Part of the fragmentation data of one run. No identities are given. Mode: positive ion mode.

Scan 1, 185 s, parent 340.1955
185.0793 999
127.0086 473
298.1662 203
237.1295 186
338.1973 166
170.0748 127
130.0412 96
126.0018 92
168.0607 91
186.0875 90
296.2054 76
170.0377 72
251.1385 68
182.0253 67

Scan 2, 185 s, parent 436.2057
159.0627 999
162.0010 497
287.1309 257
179.0295 232
130.0259 180
202.1081 173
127.0879 134
359.1552 108
161.0783 106
143.9888 102
160.0662 88
115.9914 83
187.0953 82
233.0431 80

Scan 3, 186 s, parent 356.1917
294.1880 999
143.0047 907
168.0388 883
201.0751 866
170.0390 664
279.1631 586
183.0640 492
86.0678 336
327.0874 309
312.1984 301
102.0648 276
169.0480 207
299.0938 173
281.0792 171

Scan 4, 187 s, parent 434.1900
159.0626 999
162.0012 245
287.1304 202
179.0286 200
127.0874 178
142.0101 153
202.1086 144
160.0653 100
75.9916 95
130.0254 76
359.1541 75
233.0441 74
109.0751 66
143.9885 56

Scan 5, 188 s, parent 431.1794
159.0629 999
142.0090 518
179.0296 305
162.0004 264
287.1281 252
170.0057 192
202.1085 158
127.0881 140
428.2716 135
75.9916 88
143.9892 79
130.0261 77
359.1578 72
115.9911 60

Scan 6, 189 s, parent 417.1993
142.0093 999
170.0069 368
86.0675 128
245.0446 114
143.0956 114
159.0705 106
185.0788 87
95.0585 77
141.0694 64
144.0055 63
143.0147 54
199.0369 52
415.2079 52
161.9986 50

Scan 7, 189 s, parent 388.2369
298.1688 999
168.0603 537
169.0674 497
297.1606 296
170.0762 256
299.1725 252
86.0681 233
197.1086 186
146.0943 175
182.0782 158
215.1209 156
144.0568 133
156.0580 114
269.1247 106

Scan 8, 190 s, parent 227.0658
167.0398 999
185.0517 454
140.0265 144
168.0439 110
186.0551 50
213.0479 26
195.0375 24

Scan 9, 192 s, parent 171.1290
72.0132 999
171.1290 286
89.0428 150
83.0561 132
115.0290 131
169.0538 73
90.9511 56
149.9895 42
131.0644 41

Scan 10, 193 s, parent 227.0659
167.0393 999
185.0524 519
140.0263 152
168.0433 93
186.0526 72
227.0652 50
195.0355 35
213.0467 35
79.0246 22
148.9876 20

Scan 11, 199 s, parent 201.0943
95.0577 999
109.0749 367
91.0262 266
93.0420 244
67.0224 162
119.0596 127
81.0402 124
96.0613 94
95.0210 71
137.0722 68
79.0250 57
117.0453 49
113.0334 44
143.0629 42

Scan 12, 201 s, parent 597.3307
243.0758 999
411.1984 757
225.0639 682
261.0873 486
412.2011 173
244.0793 142
207.0513 110
262.0914 71
226.0670 67
413.2035 39
393.1869 36

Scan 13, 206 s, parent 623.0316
623.0322 999
540.0042 884
477.9846 366
558.0156 292
393.9628 231
475.9899 213
455.9824 188
415.9663 137
413.9708 128
331.9429 107
541.0062 105
351.9514 83
289.9305 62
353.9464 52

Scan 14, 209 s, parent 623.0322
623.0320 999
540.0042 901
477.9849 285
558.0136 278
393.9640 176
455.9832 160
475.9891 153
415.9655 113
413.9717 104
541.0070 99
331.9438 85
351.9519 62
457.9822 58
289.9313 58

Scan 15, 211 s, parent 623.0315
623.0315 999
540.0032 810
477.9856 298
558.0146 255
475.9897 174
455.9823 166
393.9647 157
413.9716 124
415.9662 91
541.0062 81
331.9431 74
351.9512 54
289.9322 52
478.9850 41

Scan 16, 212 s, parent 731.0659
355.0360 999
377.0184 964
395.0297 490
378.0224 268
447.0199 253
356.0392 251
357.0442 121
448.0243 88
396.0334 75
429.0076 54
393.9841 52
410.9984 49
399.2517 48
392.9881 47

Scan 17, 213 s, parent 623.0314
623.0316 999
540.0037 920
477.9849 362
558.0156 297
475.9893 207
393.9654 174
455.9823 173
415.9651 128
413.9700 125
331.9456 103
541.0074 93
351.9531 79
457.9781 59
559.0197 47

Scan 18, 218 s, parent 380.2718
182.1346 999
380.2715 636
183.1383 115
224.1483 35

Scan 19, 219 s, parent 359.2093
200.1101 999
132.0419 190
142.0650 157
201.1135 85
142.0989 46
158.0960 45
144.0428 42
182.0979 39
86.0684 34
156.1190 31
359.2080 30
198.1691 30
244.0934 29
207.0508 27

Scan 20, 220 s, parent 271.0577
243.0613 999
195.0374 747
225.0492 635
167.0397 379
169.0502 288
185.0520 217
244.0646 166
197.0551 107
184.0721 100
143.0053 92
181.0554 85
226.0515 84
170.0580 75
196.0416 75

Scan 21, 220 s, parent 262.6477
127.0082 999
186.0859 539
171.0025 374
230.0772 239
165.0270 202
261.1257 148
95.0569 142
119.0585 136
152.9901 130
133.0773 118
120.9544 110
128.0127 107
151.0085 102
81.0403 93

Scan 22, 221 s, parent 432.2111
432.2115 999
284.1522 349
285.1549 85
103.0273 70
107.0234 51
266.1412 50
414.1996 50
131.0259 33
430.1917 24
79.0244 20
267.1454 17
429.2679 16
105.0439 15
415.2056 14

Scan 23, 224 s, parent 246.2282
246.2282 999
228.2171 233
88.0480 141
106.0611 97
102.0643 69
244.1888 49
70.0354 42
229.2197 27
202.1987 23
143.0643 15
185.1119 13
184.1870 12
103.0280 11
154.0529 11

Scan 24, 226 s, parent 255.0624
181.0567 999
227.0659 821
209.0540 707
154.0432 205
182.0592 149
228.0688 79
210.0575 63
255.0611 43
237.0487 35
127.0077 20

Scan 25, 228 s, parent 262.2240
214.1998 999
262.2238 311
88.0478 193
215.2038 110
118.0619 96
127.0063 32
100.0503 20

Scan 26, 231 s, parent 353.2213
353.2224 999
284.1527 900
337.0967 420
281.0333 279
266.1389 251
238.1446 206
121.0756 165
285.1575 164
351.2117 153
79.0235 142
151.0872 142
167.0495 137
204.9972 113
136.9975 106

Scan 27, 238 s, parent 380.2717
182.1350 999
380.2716 327
183.1380 124
155.0853 33
137.0731 28
95.0575 23

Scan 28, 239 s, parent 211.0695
169.0558 999
193.0575 914
211.0691 745
167.0406 159
194.0599 84
168.0476 83
185.0512 72
170.0566 62
192.0492 59
140.0267 56
115.0286 45
166.0432 35
142.0446 30

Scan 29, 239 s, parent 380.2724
182.1343 999
380.2713 278
183.1388 133
155.0850 79
232.0988 75
254.1565 52
154.1379 47
133.0800 33
137.0748 27
157.0811 25
109.0735 23
177.0677 21

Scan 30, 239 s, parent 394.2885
182.1346 999
394.2867 833
183.1378 236
224.1479 52
196.1484 34
154.1387 33

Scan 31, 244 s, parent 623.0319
623.0313 999
540.0044 931
477.9852 417
558.0156 314
475.9894 219
393.9632 212
455.9838 168
413.9717 144
415.9686 128
331.9449 112
541.0041 90
351.9532 75
457.9746 60
289.9307 49

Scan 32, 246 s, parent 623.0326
623.0325 999
540.0038 842
477.9861 313
558.0157 247
475.9902 181
455.9807 147
393.9639 137
415.9660 117
413.9716 102
331.9434 89
541.0065 80
351.9505 68
289.9321 53
457.9799 48

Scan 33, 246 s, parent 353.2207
353.2224 999
351.2058 162
278.1973 156
293.1580 107
121.0761 93
105.0421 85
196.1146 83
237.1317 81
109.0753 77
175.1259 77
208.1190 71
223.0794 69
131.0619 67
299.1771 67

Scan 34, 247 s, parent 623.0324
623.0324 999
540.0047 913
477.9850 358
558.0148 289
475.9897 225
393.9626 209
455.9800 168
413.9709 146
415.9645 129
541.0054 110
331.9470 74
457.9788 72
351.9522 71
289.9287 57

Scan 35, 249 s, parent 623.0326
623.0310 999
540.0046 925
477.9852 357
558.0150 278
393.9640 199
475.9885 190
455.9818 174
413.9705 169
415.9654 151
331.9438 107
541.0070 97
351.9535 88
457.9789 55
353.9500 52

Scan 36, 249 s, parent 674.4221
185.0787 999
630.4312 315
674.4251 279
230.0810 215
186.0849 155
229.0730 128
631.4282 99
187.0736 49
231.0808 47
126.0016 36
127.0092 35
232.1906 34
672.5960 32
632.4499 30

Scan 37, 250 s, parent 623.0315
623.0312 999
540.0046 913
477.9874 364
558.0157 296
393.9626 254
475.9894 212
455.9812 166
415.9662 130
413.9717 117
331.9440 114
541.0070 90
351.9508 74
457.9792 59
353.9472 58

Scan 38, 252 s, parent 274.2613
274.2609 999
256.2495 186
106.0601 94
88.0471 92
102.0642 58
70.0343 32
230.2321 27
257.2520 21
212.2211 17
93.0394 7
79.0256 7
107.0604 7
81.0386 5
91.0257 5

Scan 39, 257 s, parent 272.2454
254.2336 999
255.2370 269
272.2445 264
100.0488 260
86.0304 135
159.0963 84
131.0626 78
256.2495 55
171.0973 49
157.0795 48
91.0261 47
118.0586 42
106.0596 39
109.0751 38

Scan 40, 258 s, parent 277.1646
277.1648 999
81.0402 139
191.0710 126
79.0236 124
93.0433 124
157.0799 103
275.1572 103
95.0557 100
91.0245 87
233.1129 86
275.2599 78
129.0444 76
135.0990 72
162.0767 65

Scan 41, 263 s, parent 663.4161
369.1867 999
351.1754 551
370.1902 197
663.4143 133
387.1981 130
352.1788 122
335.2098 118
333.1649 82
371.1919 43
388.2018 32
622.0282 27
334.1666 24
357.1920 23
336.2156 20

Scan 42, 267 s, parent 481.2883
481.2879 999
193.0673 42
143.0616 37
441.2192 36
147.0574 36
479.2631 31
369.1838 28
179.1347 26
128.0412 26
333.2360 25
131.0588 24
140.0425 24
258.0969 24
350.9999 24

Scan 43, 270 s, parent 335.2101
335.2093 999
333.1910 118
105.0425 77
317.2024 77
271.1917 68
81.0401 51
95.0564 50
259.1928 50
207.0786 46
173.1117 45
153.0673 39
145.0806 36
159.0929 34
121.0756 34

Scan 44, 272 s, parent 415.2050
119.0605 999
135.0571 164
107.0592 109
120.0640 104
91.0258 37
133.0416 25
117.0444 21

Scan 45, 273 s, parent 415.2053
119.0606 999
135.0568 139
107.0592 111
120.0642 108
91.0262 37
133.0415 26

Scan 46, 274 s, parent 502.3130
86.0682 999
119.0599 895
88.0840 270
135.0572 232
500.3694 122
120.0640 71
502.3150 60
437.1827 59
499.3170 48
439.1894 47
143.0597 46
369.1972 46
483.3488 46
129.0300 42

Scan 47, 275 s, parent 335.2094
335.2089 999
147.0939 50
121.0785 38
135.0925 32
107.0601 32
131.0616 32
109.0776 29
271.1920 26
145.0422 25
171.0984 25
117.0476 25
185.1131 25
189.1459 24
333.1953 24

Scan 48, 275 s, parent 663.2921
337.2639 999
338.2674 261
154.9889 237
229.0312 78
369.1870 47
211.0196 46
247.0429 43
622.0352 43
234.9619 38
173.0003 34
339.2680 31
290.9897 30
335.2085 29
98.9561 28

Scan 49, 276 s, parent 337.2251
337.2250 999
176.1245 260
335.2081 114
120.0550 47
283.0461 37
319.2177 27
177.1283 23
271.1907 22
131.0620 22
118.0438 18
173.1164 17
145.0777 17
187.1242 15
163.0890 14

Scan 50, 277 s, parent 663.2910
337.2641 999
338.2669 296
371.2018 289
353.1898 262
154.9888 198
622.0286 161
318.2917 150
337.2282 87
229.0318 82
351.1750 71
369.1852 68
173.0030 67
234.9621 62
247.0432 59

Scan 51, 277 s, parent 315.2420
282.2660 999
300.2789 348
270.2665 330
264.2549 324
252.2537 196
254.2701 179
95.0582 115
81.0403 77
107.0593 69
97.0732 65
83.0560 64
109.0759 63
283.2695 60
256.2491 56

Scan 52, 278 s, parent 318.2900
282.2666 999
300.2776 429
270.2661 340
264.2551 301
252.2542 259
318.2895 170
254.2699 162
283.2695 143
95.0581 104
301.2811 77
83.0562 68
265.2552 64
109.0751 62
271.2692 62

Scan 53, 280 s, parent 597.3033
337.2642 999
338.2673 244
154.9891 142
98.9573 64
263.2228 63
95.0578 47
261.0225 45
173.0009 44
335.0637 43
245.2112 32
339.2704 28
81.0407 28
317.0526 26
109.0752 25

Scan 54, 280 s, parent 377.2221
377.2222 999
209.0970 240
282.2655 39
310.2630 37
118.0260 33
243.0732 29
358.2835 29
312.2774 27
322.2644 22
341.2714 21
100.0422 19
337.1652 19
210.1006 18
340.2750 17

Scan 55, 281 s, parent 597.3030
337.2642 999
338.2688 217
154.9882 160
98.9569 74
263.2235 62
335.0661 51
261.0213 48
95.0567 47
173.0016 45
81.0398 40
109.0749 37
123.0922 30
245.2109 28
149.1104 28

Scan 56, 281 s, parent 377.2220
377.2214 999
118.0253 557
282.2696 180
340.2724 157
322.2625 151
310.2629 131
209.0987 104
294.2704 93
358.2852 90
283.2679 82
72.0144 72
223.0775 66
107.0598 63
130.0625 59

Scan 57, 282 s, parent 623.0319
623.0314 999
540.0046 809
477.9859 280
558.0136 236
475.9895 160
393.9633 159
455.9821 140
415.9669 117
413.9715 104
541.0073 84
351.9503 77
331.9442 68

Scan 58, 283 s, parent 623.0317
623.0320 999
540.0032 952
477.9857 378
558.0149 315
475.9887 184
393.9617 179
455.9825 155
415.9662 144
331.9436 104
541.0092 103
413.9710 95
351.9518 79
457.9776 74
289.9304 70

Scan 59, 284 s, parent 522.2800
337.2641 999
338.2668 258
173.0013 174
350.2604 136
154.9889 129
263.2232 119
88.0107 114
98.9571 111
95.0580 77
106.0233 66
109.0754 53
245.2119 51
81.0404 48
351.2638 36

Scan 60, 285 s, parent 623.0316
623.0309 999
540.0041 805
477.9866 303
558.0157 256
393.9624 181
455.9830 162
475.9895 150
415.9667 109
413.9706 94
541.0062 89
331.9426 74
457.9797 58
351.9519 56
289.9311 52

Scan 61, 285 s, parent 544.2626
457.2287 999
337.2650 519
544.2626 306
207.9805 250
439.2157 241
458.2331 215
194.9837 203
120.9405 129
473.1964 100
377.2551 97
338.2657 93
176.9734 92
189.9683 51
359.2452 43

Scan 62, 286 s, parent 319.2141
317.2005 999
319.2133 643
197.1137 571
253.1812 564
163.0910 558
271.1926 548
215.1255 543
149.0739 277
105.0424 247
107.0592 247
147.0941 233
161.1122 217
189.1087 217
93.0420 177

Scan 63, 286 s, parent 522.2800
337.2638 999
184.0551 287
338.2679 207
173.0007 143
88.0110 141
350.2604 138
154.9890 128
98.9580 119
263.2228 105
109.0745 79
147.0928 61
95.0571 56
93.0415 54
304.2541 51

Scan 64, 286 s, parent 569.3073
337.2640 999
338.2664 244
173.0005 182
154.9896 140
98.9574 122
263.2224 82
319.2126 64
109.0756 62
95.0568 62
112.0270 60
161.1124 58
245.2102 58
135.0948 56
81.0414 49

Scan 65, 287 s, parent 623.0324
623.0319 999
540.0042 786
477.9855 295
558.0159 253
393.9637 174
475.9896 160
455.9829 149
415.9671 116
331.9460 98
413.9687 94
541.0082 68
289.9309 59
351.9486 42
457.9758 41

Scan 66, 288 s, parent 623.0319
623.0311 999
540.0035 888
477.9847 297
558.0133 250
475.9920 194
393.9644 166
455.9839 148
415.9666 122
331.9445 107
413.9691 99
541.0061 62
351.9521 59
457.9785 40
289.9300 39

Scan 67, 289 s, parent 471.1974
453.1855 999
249.0976 840
177.0710 370
454.1896 321
205.0680 308
163.0183 202
248.0888 177
192.0227 164
250.1013 144
150.0092 134
163.0542 128
471.1965 121
123.0198 94
230.0784 82

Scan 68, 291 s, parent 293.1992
293.1988 999
151.0897 422
145.0794 80
133.0784 70
95.0573 68
177.1093 65
95.0211 58
163.0885 56
91.0267 54
135.0938 54
105.0425 52
79.0238 52
131.0620 46
135.0567 44

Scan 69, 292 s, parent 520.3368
184.0541 999
104.0805 271
520.3351 133
337.2642 76
124.9767 57
86.0677 51
502.3280 47
185.0556 46
431.2733 37
258.0947 33
95.0588 33
338.2690 26
350.2614 24
105.0430 22

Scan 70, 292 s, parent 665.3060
339.2813 999
622.0276 244
154.9882 234
340.2840 188
337.2629 85
211.0213 63
623.0329 50
229.0325 46
98.9570 45
475.2804 44
373.2280 43
357.1345 34
290.9920 34
173.0023 32

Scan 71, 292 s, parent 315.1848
187.0930 999
199.0940 173
315.1843 148
213.1113 148
171.0604 140
188.0960 108
157.0432 79
147.0582 77
227.1270 63
131.0619 62
145.0424 60
209.1155 59
173.0764 45
269.1770 36

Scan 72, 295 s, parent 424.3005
424.3007 999
124.0151 808
125.0180 76
335.1798 40
154.9893 40
325.1586 36
343.1707 32
121.9996 30
112.0122 27
166.0306 26
81.0431 25
150.0396 24
79.0249 24
237.1469 23

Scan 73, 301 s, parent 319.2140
319.2123 999
317.1663 455
301.1973 171
173.1138 107
133.0770 102
81.0409 99
105.0446 98
302.2079 88
199.1286 85
95.0594 83
317.2008 79
203.1240 70
109.0743 59
149.1110 59

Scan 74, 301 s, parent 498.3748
236.1340 999
498.3752 485
237.1373 128
480.3647 115
481.3676 37
144.0795 33
162.0913 24

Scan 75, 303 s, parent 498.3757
236.1339 999
498.3748 396
237.1376 126
480.3638 87
481.3699 37
144.0797 37
162.0912 24
337.2620 21

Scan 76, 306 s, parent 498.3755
236.1340 999
498.3755 846
480.3647 186
237.1374 130
481.3676 62
144.0793 47

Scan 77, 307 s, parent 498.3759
236.1341 999
498.3755 725
480.3628 153
237.1364 112
144.0795 57
481.3674 53
337.2632 21

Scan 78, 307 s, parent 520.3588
433.2863 999
434.2913 246
520.3582 188
417.2925 146
184.0533 57
435.2884 37
473.1960 37
480.3065 28
418.3008 25
337.2640 24
104.0794 21
461.2844 20

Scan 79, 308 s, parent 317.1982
317.1969 999
147.0928 70
149.0731 57
145.0769 49
143.0638 48

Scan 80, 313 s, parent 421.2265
421.2262 999
321.1336 627
146.9594 511
221.0397 321
203.0272 108
322.1381 70
337.1956 29
141.0657 23
120.9426 20
164.9700 18
222.0421 18
157.0804 16
133.0782 14
107.0604 13

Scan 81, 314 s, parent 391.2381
391.2389 999
209.0983 147
351.1735 56
154.9867 50
337.1970 37
121.0793 37
120.9412 33
210.0991 29
375.2916 24
125.0712 23

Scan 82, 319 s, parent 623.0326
623.0319 999
540.0043 817
477.9857 307
558.0141 259
475.9893 172
393.9647 141
455.9834 135
415.9659 105
541.0080 96
331.9439 96
413.9702 84
351.9511 58
289.9311 54
457.9806 50

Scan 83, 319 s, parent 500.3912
236.1338 999
337.1962 852
319.1840 499
500.3903 318
338.2000 175
437.2830 172
355.2080 135
237.1361 89
238.1124 67
498.3789 58
320.1917 56
197.0278 46
497.3188 45
339.2021 43

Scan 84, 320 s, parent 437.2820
437.2817 999
337.1963 123
319.1844 72
191.0048 40
209.0164 36
338.2010 30
337.2658 29
98.9531 25
320.1891 21
81.0402 19
154.9884 18
130.9779 15
95.0572 15
339.2776 14

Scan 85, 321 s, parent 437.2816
437.2816 999
339.2796 152
154.9892 134
337.1951 93
98.9558 90
319.1836 47
95.0576 35
191.0052 29
340.2838 27
338.1978 25
265.2399 23
109.0744 22
135.0941 19
173.0008 18

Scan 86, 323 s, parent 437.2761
339.2797 999
154.9884 774
437.2787 511
98.9567 489
340.2840 330
337.2655 176
121.0776 167
265.2377 161
109.0746 155
135.0935 150
247.2301 128
83.0555 124
173.0012 117
95.0559 90

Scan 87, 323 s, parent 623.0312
623.0319 999
540.0043 802
477.9848 302
558.0157 230
393.9633 153
455.9824 135
415.9648 133
475.9894 119
413.9702 99
541.0083 82
331.9421 75
351.9515 71
289.9321 61
457.9793 51

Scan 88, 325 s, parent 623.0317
623.0313 999
540.0035 899
477.9849 367
558.0139 286
393.9632 197
475.9883 197
455.9831 181
415.9673 127
413.9707 107
331.9424 99
541.0082 92
351.9499 82
289.9304 61
290.9156 51

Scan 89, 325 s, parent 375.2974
375.2958 999
249.1498 745
250.1574 644
235.1340 421
251.1637 421
209.1156 406
223.1315 287
373.2291 254
211.1306 227
195.0998 204
157.0794 190
197.1154 179
234.1235 149
208.1057 134

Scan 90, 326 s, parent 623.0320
623.0311 999
540.0035 770
477.9850 334
558.0155 277
475.9913 188
393.9621 180
455.9817 167
415.9653 99
413.9704 95
331.9427 90
541.0063 65
351.9511 65
478.9799 49
457.9770 46

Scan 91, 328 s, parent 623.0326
623.0317 999
540.0036 972
477.9846 315
558.0138 297
415.9666 166
455.9816 165
475.9878 165
393.9666 158
413.9718 127
541.0069 94
331.9441 91
289.9301 51
457.2284 48
478.9835 45

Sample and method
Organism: Suillus umbonatus
Acquired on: impact HD
Material: mushroom fruiting body tissue
Extract: methanol
Setting: wild collected, mushroom festival, rural
Dataset: Mount Pisgah Mushrooms 2019 Samples
Accession: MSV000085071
